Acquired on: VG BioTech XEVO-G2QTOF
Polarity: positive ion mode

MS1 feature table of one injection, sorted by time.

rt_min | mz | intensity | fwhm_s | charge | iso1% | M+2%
3.58 | 330.136 | 8.8e2 | 1 | 1 | 27 | -
3.58 | 470.228 | 7.1e2 | 3 | - | - | -
3.58 | 620.258 | 6.9e2 | 2 | 1 | 47 | -
3.58 | 636.249 | 1.5e3 | 2 | - | - | -
3.58 | 241.165 | 7.9e2 | 1 | - | - | -
3.59 | 189.127 | 9.4e2 | 3 | - | - | -
3.59 | 173.132 | 5.8e2 | 3 | - | - | -
3.59 | 637.256 | 4.9e2 | 3 | - | - | -
3.59 | 625.173 | 6.3e2 | 2 | 1 | 41 | -
3.59 | 165.128 | 6.3e2 | 3 | - | - | -
3.59 | 625.192 | 5.8e2 | 1 | - | - | -
3.59 | 330.108 | 5.2e2 | 1 | - | - | -
3.59 | 595.172 | 6.3e2 | 2 | - | - | -
3.59 | 330.127 | 5.6e2 | 1 | - | - | -
3.60 | 183.138 | 5.4e2 | 2 | - | - | -
3.60 | 781.237 | 7.5e2 | 1 | 1 | 44 | -
3.60 | 786.319 | 4.5e2 | 1 | - | - | -
3.60 | 606.273 | 1.3e3 | 4 | - | - | -
3.60 | 235.096 | 1.1e3 | 3 | - | - | -
3.60 | 419.171 | 1.1e3 | 2 | - | - | -
3.60 | 383.147 | 9.1e2 | 2 | - | - | -
3.60 | 225.150 | 7.1e2 | 1 | - | - | -
3.60 | 167.070 | 5.1e2 | 1 | - | - | -
3.60 | 217.086 | 6.5e2 | 1 | - | - | -
3.60 | 371.205 | 5.0e2 | 2 | - | - | -
3.61 | 330.113 | 1.0e3 | 1 | - | - | -
3.61 | 173.059 | 6.6e2 | 2 | - | - | -
3.61 | 155.106 | 6.1e2 | 6 | - | - | -
3.61 | 369.123 | 7.6e2 | 3 | - | - | -
3.61 | 266.112 | 6.1e2 | 1 | - | - | -
3.61 | 209.118 | 5.8e2 | 1 | - | - | -
3.61 | 206.089 | 5.1e2 | 2 | - | - | -
3.61 | 368.177 | 4.8e2 | 2 | 3 | 107 | -
3.61 | 351.109 | 1.1e3 | 3 | 1 | 22 | -
3.61 | 607.272 | 5.9e2 | 2 | - | - | -
3.61 | 760.309 | 5.7e2 | 2 | - | - | -
3.61 | 217.088 | 6.5e2 | 1 | - | - | -
3.61 | 551.761 | 5.7e2 | 1 | - | - | -
3.62 | 209.154 | 1.0e3 | 3 | 1 | 18 | -
3.62 | 383.153 | 5.7e2 | 1 | - | - | -
3.62 | 236.182 | 5.5e2 | 1 | - | - | -
3.62 | 409.121 | 6.4e2 | 1 | - | - | -
3.62 | 368.172 | 4.9e2 | 2 | - | - | -
3.63 | 191.143 | 1.1e3 | 4 | - | - | -
3.63 | 251.140 | 8.7e2 | 1 | - | - | -
3.63 | 330.118 | 5.3e2 | 2 | - | - | -
3.63 | 668.235 | 7.4e2 | 4 | - | - | -
3.63 | 933.249 | 4.7e2 | 3 | - | - | -
3.63 | 158.960 | 8.4e2 | 1 | - | - | -
3.63 | 173.130 | 4.9e2 | 1 | - | - | -
3.64 | 355.107 | 6.0e2 | 1 | - | - | -
3.64 | 688.263 | 5.3e2 | 3 | - | - | -
3.64 | 610.201 | 5.1e2 | 1 | - | - | -
3.64 | 409.127 | 5.1e2 | 1 | - | - | -
3.65 | 648.211 | 9.4e2 | 4 | - | - | -
3.67 | 932.244 | 1.2e3 | 5 | - | - | -
3.67 | 181.086 | 1.2e3 | 4 | - | - | -
3.67 | 933.236 | 6.8e2 | 3 | 1 | 36 | -
3.67 | 443.298 | 5.7e2 | 2 | - | - | -
3.67 | 169.122 | 5.1e2 | 4 | - | - | -
3.67 | 638.256 | 5.0e2 | 2 | - | - | -
3.67 | 625.283 | 6.7e2 | 2 | - | - | -
3.67 | 207.065 | 1.6e3 | 5 | - | - | -
3.67 | 667.212 | 1.2e3 | 1 | - | - | -
3.67 | 355.102 | 6.3e2 | 7 | - | - | -
3.68 | 307.130 | 1.0e3 | 2 | - | - | -
3.68 | 449.111 | 6.8e2 | 2 | - | - | -
3.68 | 622.267 | 6.3e2 | 3 | - | - | -
3.68 | 604.254 | 5.4e2 | 3 | - | - | -
3.68 | 637.252 | 8.1e2 | 3 | 1 | 48 | -
3.68 | 606.265 | 5.4e2 | 1 | - | - | -
3.68 | 373.068 | 5.0e2 | 3 | - | - | -
3.68 | 652.244 | 4.9e2 | 3 | - | - | -
3.68 | 158.961 | 8.4e2 | 5 | - | - | -
3.68 | 391.080 | 5.6e2 | 3 | - | - | -
3.68 | 370.123 | 8.5e2 | 1 | - | - | -
3.69 | 183.137 | 7.0e2 | 4 | - | - | -
3.69 | 648.220 | 6.4e2 | 1 | - | - | -
3.69 | 387.199 | 8.5e2 | 2 | - | - | -
3.69 | 694.225 | 7.2e2 | 1 | - | - | -
3.69 | 734.325 | 5.6e2 | 3 | - | - | -
3.69 | 181.123 | 5.0e2 | 5 | - | - | -
3.69 | 625.160 | 1.4e3 | 3 | 1 | 38 | -
3.70 | 455.131 | 5.5e2 | 3 | - | - | -
3.70 | 208.144 | 5.1e2 | 2 | - | - | -
3.70 | 652.243 | 4.7e2 | 1 | - | - | -
3.70 | 225.149 | 1.1e3 | 5 | - | - | -
3.70 | 606.275 | 6.7e2 | 1 | - | - | -
3.70 | 434.203 | 5.5e2 | 2 | - | - | -
3.71 | 694.212 | 5.7e2 | 1 | - | - | -
3.71 | 625.284 | 5.1e2 | 3 | - | - | -
3.71 | 492.187 | 6.2e2 | 1 | - | - | -
3.71 | 169.121 | 6.1e2 | 2 | - | - | -
3.71 | 588.266 | 5.8e2 | 4 | - | - | -
3.71 | 519.194 | 5.4e2 | 3 | 1 | 37 | -
3.72 | 666.205 | 1.1e3 | 1 | - | - | -
3.72 | 606.270 | 5.0e2 | 2 | - | - | -
3.72 | 147.117 | 4.6e2 | 5 | - | - | -
3.72 | 189.127 | 1.4e3 | 4 | - | - | -
3.72 | 916.271 | 4.9e2 | 2 | - | - | -
3.72 | 387.202 | 1.2e3 | 3 | - | - | -
3.72 | 425.159 | 8.7e2 | 2 | - | - | -
3.72 | 852.284 | 7.4e2 | 3 | 1 | 49 | -
3.73 | 432.256 | 7.4e2 | 1 | - | - | -
3.73 | 577.179 | 4.8e2 | 1 | - | - | -
3.73 | 209.153 | 9.9e2 | 5 | - | - | -
3.73 | 169.121 | 6.9e2 | 2 | - | - | -
3.73 | 519.202 | 4.5e2 | 1 | - | - | -
3.73 | 432.261 | 6.7e2 | 2 | - | - | -
3.73 | 625.149 | 5.0e2 | 2 | - | - | -
3.73 | 916.247 | 1.5e3 | 2 | 1 | 49 | 22
3.73 | 666.217 | 8.6e2 | 1 | - | - | -
3.73 | 706.253 | 4.5e2 | 2 | - | - | -
3.74 | 391.081 | 6.5e2 | 1 | - | - | -
3.74 | 630.195 | 4.8e2 | 1 | - | - | -
3.74 | 213.076 | 9.2e2 | 2 | - | - | -
3.74 | 852.271 | 6.5e2 | 1 | - | - | -
3.74 | 223.133 | 6.5e2 | 2 | - | - | -
3.74 | 559.161 | 5.4e2 | 1 | - | - | -
3.74 | 612.162 | 1.4e3 | 2 | - | - | -
3.74 | 916.236 | 1.1e3 | 1 | - | - | -
3.74 | 158.961 | 7.8e2 | 3 | - | - | -
3.74 | 181.049 | 4.7e2 | 2 | - | - | -
3.74 | 195.139 | 6.2e2 | 3 | - | - | -
3.74 | 665.228 | 5.7e2 | 1 | - | - | -
3.75 | 295.099 | 8.0e2 | 1 | - | - | -
3.75 | 706.238 | 9.1e2 | 2 | - | - | -
3.75 | 449.105 | 7.7e2 | 3 | - | - | -
3.75 | 191.144 | 6.7e2 | 3 | - | - | -
3.75 | 795.266 | 5.0e2 | 2 | - | - | -
3.75 | 916.253 | 1.0e3 | 2 | - | - | -
3.75 | 549.254 | 7.4e2 | 1 | 1 | 43 | -
3.75 | 630.206 | 6.2e2 | 2 | - | - | -
3.75 | 549.260 | 5.6e2 | 2 | 1 | 57 | -
3.75 | 465.103 | 6.5e2 | 2 | - | - | -
3.75 | 425.153 | 5.1e2 | 2 | - | - | -
3.76 | 668.237 | 7.8e2 | 2 | - | - | -
3.76 | 517.135 | 6.3e2 | 3 | - | - | -
3.76 | 705.222 | 1.1e3 | 1 | - | - | -
3.76 | 395.188 | 8.2e2 | 0 | - | - | -
3.76 | 916.238 | 7.3e2 | 1 | - | - | -
3.76 | 636.250 | 1.3e3 | 3 | - | - | -
3.76 | 1099.419 | 7.3e2 | 2 | 1 | 45 | 36
3.76 | 629.156 | 4.8e2 | 2 | - | - | -
3.77 | 435.148 | 1.0e3 | 3 | 1 | 33 | -
3.77 | 414.165 | 8.8e2 | 2 | 2 | 35 | -
3.77 | 618.239 | 7.1e2 | 3 | - | - | -
3.77 | 242.174 | 7.0e2 | 1 | - | - | -
3.77 | 217.072 | 6.8e2 | 3 | - | - | -
3.77 | 527.232 | 5.9e2 | 1 | - | - | -
3.77 | 1030.424 | 6.9e2 | 2 | - | - | -
3.77 | 855.299 | 5.2e2 | 1 | - | - | -
3.77 | 145.050 | 1.3e3 | 3 | - | - | -
3.77 | 449.111 | 9.5e2 | 3 | - | - | -
3.77 | 365.134 | 7.2e2 | 1 | - | - | -
3.77 | 225.147 | 7.0e2 | 2 | - | - | -
3.77 | 296.110 | 6.9e2 | 1 | - | - | -
3.77 | 233.139 | 8.4e2 | 2 | - | - | -
3.77 | 133.049 | 7.7e2 | 3 | - | - | -
3.77 | 85.028 | 6.9e2 | 2 | - | - | -
3.77 | 115.039 | 6.3e2 | 2 | - | - | -
3.77 | 619.752 | 5.3e2 | 1 | - | - | -
3.77 | 789.388 | 4.6e2 | 1 | - | - | -
3.77 | 265.092 | 1.4e3 | 2 | - | - | -
3.77 | 97.028 | 1.2e3 | 2 | - | - | -
3.77 | 163.060 | 1.1e3 | 3 | - | - | -
3.77 | 527.238 | 7.1e2 | 1 | - | - | -
3.77 | 245.136 | 6.3e2 | 2 | - | - | -
3.77 | 387.197 | 5.8e2 | 1 | - | - | -
3.77 | 449.119 | 5.2e2 | 1 | - | - | -
3.78 | 417.168 | 1.2e3 | 2 | - | - | -
3.78 | 127.039 | 1.1e3 | 3 | - | - | -
3.78 | 427.145 | 1.1e3 | 2 | 1 | 21 | -
3.78 | 174.075 | 7.6e2 | 2 | - | - | -
3.78 | 789.371 | 6.5e2 | 2 | - | - | -
3.78 | 181.086 | 5.1e2 | 1 | - | - | -
3.78 | 689.297 | 4.7e2 | 2 | 1 | 45 | -
3.78 | 619.243 | 9.9e2 | 2 | - | - | -
3.78 | 277.090 | 7.2e2 | 2 | - | - | -
3.78 | 211.060 | 4.7e2 | 1 | - | - | -
3.78 | 413.221 | 1.6e3 | 3 | 1 | 16 | -
3.78 | 339.114 | 4.8e2 | 1 | - | - | -
3.78 | 395.191 | 1.1e3 | 3 | - | - | -
3.78 | 842.283 | 5.5e2 | 1 | 1 | 55 | 31
3.78 | 638.251 | 5.2e2 | 1 | - | - | -
3.78 | 229.070 | 4.5e2 | 2 | - | - | -
3.79 | 448.104 | 1.5e3 | 3 | - | - | -
3.79 | 417.175 | 7.8e2 | 1 | - | - | -
3.79 | 463.157 | 7.2e2 | 4 | - | - | -
3.79 | 527.226 | 5.9e2 | 1 | - | - | -
3.79 | 576.270 | 7.9e2 | 2 | 1 | 38 | -
3.79 | 355.103 | 6.6e2 | 1 | - | - | -
3.79 | 789.382 | 5.5e2 | 1 | 1 | 45 | -
3.79 | 179.070 | 8.9e2 | 2 | - | - | -
3.79 | 296.106 | 6.7e2 | 2 | - | - | -
3.79 | 855.293 | 4.7e2 | 1 | 1 | 58 | -
3.79 | 210.150 | 4.7e2 | 3 | - | - | -
3.79 | 463.152 | 8.4e2 | 1 | - | - | -
3.79 | 197.080 | 6.2e2 | 2 | - | - | -
3.80 | 611.166 | 1.1e3 | 2 | - | - | -
3.80 | 369.124 | 5.7e2 | 1 | - | - | -
3.80 | 148.048 | 5.3e2 | 2 | - | - | -
3.80 | 449.116 | 5.7e2 | 1 | - | - | -
3.80 | 572.270 | 5.3e2 | 1 | - | - | -
3.80 | 207.065 | 1.0e3 | 3 | - | - | -
3.80 | 251.137 | 9.7e2 | 5 | - | - | -
3.80 | 434.146 | 7.7e2 | 1 | - | - | -
3.80 | 1058.383 | 6.1e2 | 2 | - | - | -
3.81 | 590.187 | 1.2e3 | 3 | - | - | -
3.81 | 226.170 | 1.3e3 | 3 | - | - | -
3.81 | 665.209 | 8.1e2 | 2 | - | - | -
3.81 | 582.328 | 7.8e2 | 2 | 1 | 57 | -
3.81 | 916.260 | 4.7e2 | 1 | - | - | -
3.81 | 210.154 | 7.5e2 | 1 | - | - | -
3.81 | 107.086 | 4.8e2 | 2 | - | - | -
3.81 | 226.150 | 4.8e2 | 1 | - | - | -
3.81 | 586.250 | 4.7e2 | 1 | - | - | -
3.82 | 135.117 | 6.9e2 | 3 | - | - | -
3.82 | 153.128 | 4.8e2 | 3 | - | - | -
3.82 | 425.166 | 4.9e2 | 2 | - | - | -
3.82 | 369.117 | 4.6e2 | 1 | - | - | -
3.82 | 986.306 | 6.0e2 | 1 | 1 | 60 | -
3.83 | 208.141 | 7.2e2 | 4 | - | - | -
3.83 | 631.209 | 7.1e2 | 1 | - | - | -
3.83 | 446.187 | 6.7e2 | 1 | - | - | -
3.83 | 684.252 | 5.3e2 | 1 | - | - | -
3.83 | 1006.378 | 1.2e3 | 2 | - | - | -
3.83 | 678.223 | 8.5e2 | 2 | - | - | -
3.83 | 133.101 | 5.7e2 | 2 | - | - | -
3.83 | 151.112 | 6.5e2 | 3 | - | - | -
3.84 | 189.127 | 1.4e3 | 3 | - | - | -
3.84 | 210.157 | 1.1e3 | 2 | - | - | -
3.84 | 694.218 | 5.2e2 | 3 | - | - | -
3.84 | 1007.382 | 7.0e2 | 1 | - | - | -
3.84 | 137.096 | 1.2e3 | 6 | - | - | -
3.84 | 226.168 | 5.8e2 | 1 | - | - | -
3.84 | 1006.365 | 8.2e2 | 1 | - | - | -
3.84 | 1181.456 | 1.3e3 | 1 | 1 | 65 | 25
3.84 | 836.288 | 5.7e2 | 2 | - | - | -
3.85 | 446.182 | 1.5e3 | 2 | - | - | -
3.85 | 648.155 | 1.0e3 | 1 | - | - | -
3.85 | 425.159 | 1.1e3 | 1 | - | - | -
3.85 | 372.214 | 7.9e2 | 1 | - | - | -
3.85 | 836.297 | 5.2e2 | 1 | - | - | -
3.85 | 622.271 | 4.8e2 | 2 | - | - | -
3.85 | 387.203 | 9.4e2 | 3 | - | - | -
3.85 | 285.133 | 1.1e3 | 3 | - | - | -
3.85 | 1094.417 | 5.5e2 | 3 | - | - | -
3.85 | 666.227 | 1.4e3 | 2 | - | - | -
3.85 | 163.038 | 8.4e2 | 2 | - | - | -
3.85 | 638.229 | 6.5e2 | 2 | - | - | -
3.85 | 632.209 | 1.3e3 | 2 | - | - | -
3.86 | 1044.406 | 7.1e2 | 2 | 1 | 29 | -
3.86 | 980.418 | 7.1e2 | 1 | - | - | -
3.86 | 373.190 | 4.6e2 | 1 | - | - | -
3.86 | 980.393 | 1.3e3 | 4 | 1 | 58 | 37
3.86 | 226.153 | 1.1e3 | 3 | - | - | -
3.86 | 425.155 | 9.4e2 | 3 | 1 | 27 | -
3.86 | 1113.436 | 4.8e2 | 3 | 1 | 66 | -
3.86 | 649.139 | 6.6e2 | 1 | - | - | -
3.86 | 1002.306 | 7.8e2 | 3 | - | - | -
3.86 | 572.272 | 7.5e2 | 3 | - | - | -
3.86 | 1298.448 | 5.3e2 | 0 | - | - | -
3.87 | 1164.333 | 5.8e2 | 2 | - | - | -
3.87 | 649.151 | 1.4e3 | 1 | - | - | -
3.87 | 1037.416 | 1.1e3 | 2 | - | - | -
3.87 | 1112.442 | 1.1e3 | 3 | 1 | 37 | -
3.87 | 666.222 | 6.7e2 | 2 | - | - | -
3.87 | 533.252 | 6.2e2 | 1 | - | - | -
3.87 | 1360.470 | 5.2e2 | 2 | - | - | -
3.87 | 636.258 | 5.0e2 | 1 | - | - | -
3.87 | 834.280 | 1.1e3 | 3 | - | - | -
3.87 | 604.259 | 4.9e2 | 1 | - | - | -
3.87 | 1360.509 | 5.0e2 | 1 | - | - | -
3.87 | 1112.427 | 1.0e3 | 1 | 1 | 26 | -
3.88 | 648.516 | 1.2e3 | 1 | - | - | -
3.88 | 633.225 | 8.3e2 | 1 | - | - | -
3.88 | 594.281 | 6.2e2 | 2 | - | - | -
3.89 | 1180.483 | 4.9e2 | 0 | - | - | -
3.89 | 649.149 | 1.4e3 | 1 | 1 | 35 | -
3.89 | 633.218 | 1.2e3 | 2 | 1 | 34 | -
3.89 | 1038.418 | 6.4e2 | 3 | - | - | -
3.89 | 1043.386 | 6.5e2 | 1 | - | - | -
3.89 | 1017.323 | 1.4e3 | 2 | - | - | -
3.90 | 1299.440 | 4.7e2 | 1 | - | - | -
3.90 | 779.261 | 1.2e3 | 2 | - | - | -
3.90 | 1042.377 | 8.5e2 | 2 | - | - | -
3.90 | 1044.393 | 5.5e2 | 3 | 1 | 50 | -
3.90 | 1074.420 | 7.0e2 | 1 | 1 | 35 | -
3.90 | 682.218 | 5.3e2 | 3 | 1 | 32 | -
3.90 | 476.203 | 9.1e2 | 1 | - | - | -
3.90 | 251.140 | 7.8e2 | 2 | - | - | -
3.90 | 633.229 | 7.0e2 | 1 | - | - | -
3.90 | 1043.411 | 6.0e2 | 1 | - | - | -
3.91 | 578.207 | 5.1e2 | 2 | - | - | -
3.91 | 649.158 | 9.4e2 | 1 | - | - | -
3.91 | 662.245 | 8.5e2 | 3 | 1 | 39 | -
3.91 | 182.081 | 4.5e2 | 3 | - | - | -
3.91 | 968.339 | 6.8e2 | 2 | - | - | -
3.91 | 622.265 | 5.8e2 | 2 | - | - | -
3.91 | 1074.428 | 5.8e2 | 1 | - | - | -
3.91 | 1018.313 | 4.6e2 | 1 | - | - | -
3.91 | 1260.365 | 5.7e2 | 2 | - | - | -
3.91 | 429.168 | 6.9e2 | 2 | 1 | 24 | -
3.92 | 1042.415 | 6.0e2 | 1 | - | - | -
3.92 | 589.274 | 5.4e2 | 3 | - | - | -
3.92 | 1127.398 | 4.7e2 | 1 | - | - | -
3.92 | 158.963 | 7.0e2 | 1 | - | - | -
3.92 | 1274.388 | 5.3e2 | 1 | - | - | -
3.92 | 465.103 | 1.4e3 | 3 | 1 | 25 | -
3.92 | 225.169 | 7.4e2 | 4 | - | - | -
3.92 | 581.165 | 5.3e2 | 1 | - | - | -
3.93 | 627.177 | 1.1e3 | 3 | - | - | -
3.93 | 594.283 | 8.0e2 | 2 | 1 | 25 | -
3.93 | 1126.395 | 6.6e2 | 1 | - | - | -
3.93 | 779.243 | 5.8e2 | 2 | - | - | -
3.93 | 360.108 | 4.9e2 | 3 | - | - | -
3.93 | 1099.464 | 4.8e2 | 2 | 1 | 82 | -
3.93 | 606.278 | 1.2e3 | 1 | 1 | 31 | -
3.93 | 606.271 | 9.7e2 | 4 | - | - | -
3.93 | 972.391 | 6.2e2 | 1 | 1 | 55 | -
3.93 | 586.250 | 4.7e2 | 1 | - | - | -
3.94 | 664.268 | 5.7e2 | 2 | - | - | -
3.94 | 316.145 | 1.1e3 | 3 | - | - | -
3.94 | 483.205 | 9.2e2 | 2 | - | - | -
3.94 | 766.313 | 1.4e3 | 3 | 1 | 30 | -
3.94 | 163.133 | 7.1e2 | 2 | - | - | -
3.94 | 521.251 | 6.9e2 | 3 | - | - | -
3.94 | 594.206 | 6.3e2 | 2 | 1 | 41 | -
3.94 | 571.215 | 1.0e3 | 3 | 1 | 29 | -
3.94 | 952.396 | 4.7e2 | 2 | - | - | -
3.94 | 372.207 | 5.5e2 | 1 | - | - | -
3.94 | 951.354 | 4.6e2 | 1 | - | - | -
3.95 | 192.147 | 1.4e3 | 3 | - | - | -
3.95 | 768.326 | 1.3e3 | 2 | - | - | -
3.95 | 951.373 | 1.0e3 | 2 | 1 | 47 | -
3.95 | 1180.486 | 9.0e2 | 1 | - | - | -
3.95 | 130.966 | 4.5e2 | 2 | - | - | -
3.95 | 483.197 | 5.7e2 | 1 | - | - | -
3.95 | 594.198 | 5.6e2 | 1 | - | - | -
3.95 | 223.134 | 5.2e2 | 3 | - | - | -
3.95 | 578.320 | 4.6e2 | 2 | 1 | 30 | -
3.95 | 370.243 | 5.8e2 | 2 | - | - | -
3.95 | 363.142 | 1.5e3 | 3 | - | - | -
3.95 | 576.277 | 1.3e3 | 2 | - | - | -
3.95 | 251.139 | 8.4e2 | 2 | - | - | -
3.95 | 951.384 | 8.0e2 | 1 | - | - | -
3.96 | 682.222 | 5.8e2 | 3 | 1 | 47 | -
3.96 | 149.132 | 5.5e2 | 2 | - | - | -
3.96 | 622.266 | 8.4e2 | 2 | - | - | -
3.96 | 666.217 | 7.4e2 | 1 | - | - | -
3.96 | 594.274 | 5.9e2 | 2 | - | - | -
3.96 | 1125.400 | 4.6e2 | 1 | - | - | -
3.96 | 251.135 | 7.1e2 | 1 | - | - | -
3.96 | 951.371 | 5.6e2 | 1 | - | - | -
3.96 | 134.105 | 5.4e2 | 3 | - | - | -
3.97 | 836.277 | 7.3e2 | 1 | - | - | -
3.97 | 583.323 | 6.4e2 | 3 | 1 | 40 | -
3.97 | 611.167 | 1.2e3 | 1 | - | - | -
3.97 | 225.150 | 1.1e3 | 1 | - | - | -
3.97 | 666.225 | 9.1e2 | 2 | - | - | -
3.97 | 634.218 | 4.9e2 | 1 | - | - | -
3.98 | 576.270 | 8.7e2 | 1 | 1 | 40 | -
3.98 | 182.080 | 4.6e2 | 0 | - | - | -
3.98 | 330.130 | 6.6e2 | 1 | - | - | -
3.98 | 251.145 | 6.1e2 | 1 | - | - | -
3.98 | 711.286 | 5.4e2 | 2 | - | - | -
3.98 | 434.117 | 1.2e3 | 3 | - | - | -
3.98 | 225.149 | 9.9e2 | 1 | - | - | -
3.98 | 206.081 | 8.7e2 | 2 | - | - | -
3.98 | 711.297 | 6.3e2 | 1 | - | - | -
3.98 | 463.158 | 6.0e2 | 2 | - | - | -
3.99 | 551.266 | 8.0e2 | 1 | - | - | -
3.99 | 252.085 | 4.7e2 | 1 | - | - | -
3.99 | 606.279 | 1.1e3 | 1 | - | - | -
3.99 | 666.219 | 7.8e2 | 1 | - | - | -
3.99 | 680.203 | 6.6e2 | 1 | - | - | -
3.99 | 253.144 | 6.5e2 | 2 | - | - | -
3.99 | 594.280 | 5.5e2 | 1 | - | - | -
3.99 | 111.020 | 5.0e2 | 2 | - | - | -
3.99 | 207.065 | 8.1e2 | 2 | - | - | -
3.99 | 1182.464 | 7.1e2 | 2 | 1 | 58 | -
4.00 | 434.121 | 8.5e2 | 1 | - | - | -
4.00 | 571.219 | 6.4e2 | 2 | 1 | 31 | -
4.00 | 372.209 | 1.0e3 | 3 | - | - | -
4.00 | 680.212 | 6.7e2 | 1 | - | - | -
4.00 | 173.134 | 5.4e2 | 4 | - | - | -
4.00 | 1155.419 | 8.8e2 | 2 | - | - | -
4.00 | 158.961 | 8.5e2 | 7 | - | - | -
4.00 | 343.078 | 5.2e2 | 1 | - | - | -
4.00 | 534.263 | 1.1e3 | 3 | - | - | -
4.00 | 653.241 | 1.1e3 | 3 | - | - | -
4.00 | 463.152 | 7.6e2 | 2 | - | - | -
4.01 | 251.140 | 8.4e2 | 2 | - | - | -
4.01 | 206.083 | 1.0e3 | 2 | - | - | -
4.01 | 417.157 | 5.5e2 | 1 | - | - | -
4.01 | 606.274 | 9.9e2 | 2 | - | - | -
4.01 | 151.112 | 5.7e2 | 3 | - | - | -
4.02 | 219.102 | 1.4e3 | 2 | - | - | -
4.02 | 636.249 | 7.6e2 | 3 | - | - | -
